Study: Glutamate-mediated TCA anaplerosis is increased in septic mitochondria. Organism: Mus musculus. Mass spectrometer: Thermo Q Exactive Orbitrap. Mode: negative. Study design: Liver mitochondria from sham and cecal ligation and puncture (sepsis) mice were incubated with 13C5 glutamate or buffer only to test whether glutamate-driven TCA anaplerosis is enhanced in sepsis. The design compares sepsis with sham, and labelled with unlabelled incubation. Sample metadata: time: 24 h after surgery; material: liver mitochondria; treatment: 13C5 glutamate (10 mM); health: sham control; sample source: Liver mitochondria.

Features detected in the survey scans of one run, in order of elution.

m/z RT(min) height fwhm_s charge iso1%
270.209 27.93 3.3e5 7 1 26
450.361 27.94 4.0e6 96 - -
351.182 27.94 2.0e5 21 - -
451.364 27.99 1.2e6 92 1 16
419.293 27.99 4.6e5 10 1 29
344.245 28.00 1.8e6 8 1 19
317.246 28.02 6.0e5 7 1 16
257.224 28.02 4.9e5 7 1 18
342.230 28.02 4.0e5 12 1 19
320.201 28.02 2.3e5 8 - -
467.351 28.03 5.9e5 10 1 32
494.398 28.03 2.4e5 6 1 33
362.282 28.03 2.1e5 6 - -
283.112 28.03 2.0e5 6 - -
226.182 28.04 3.1e5 13 - -
210.151 28.05 4.9e6 25 - -
298.203 28.06 1.1e6 11 1 16
515.409 28.06 5.3e5 5 1 33
284.185 28.06 3.3e5 6 - -
488.409 28.06 2.9e5 5 1 26
513.393 28.06 2.7e5 6 1 26
483.344 28.07 1.5e6 5 1 24
126.129 28.07 1.5e6 6 1 10
461.361 28.07 5.2e5 5 1 24
531.404 28.07 4.2e5 5 1 30
412.270 28.07 4.1e5 6 1 20
298.165 28.07 3.9e5 6 - -
562.453 28.07 3.1e5 5 1 39
514.450 28.07 3.1e5 6 1 36
325.149 28.07 2.6e5 7 - -
356.207 28.07 2.6e5 7 - -
315.155 28.07 2.3e5 5 - -
394.184 28.08 2.6e6 6 1 16
565.347 28.08 5.1e5 5 1 34
536.432 28.08 3.0e5 6 1 32
621.523 28.08 2.6e5 6 1 41
476.187 28.08 2.6e5 6 - -
483.154 28.09 2.2e5 11 - -
434.177 28.09 2.2e5 7 - -
352.173 28.09 2.1e5 8 - -
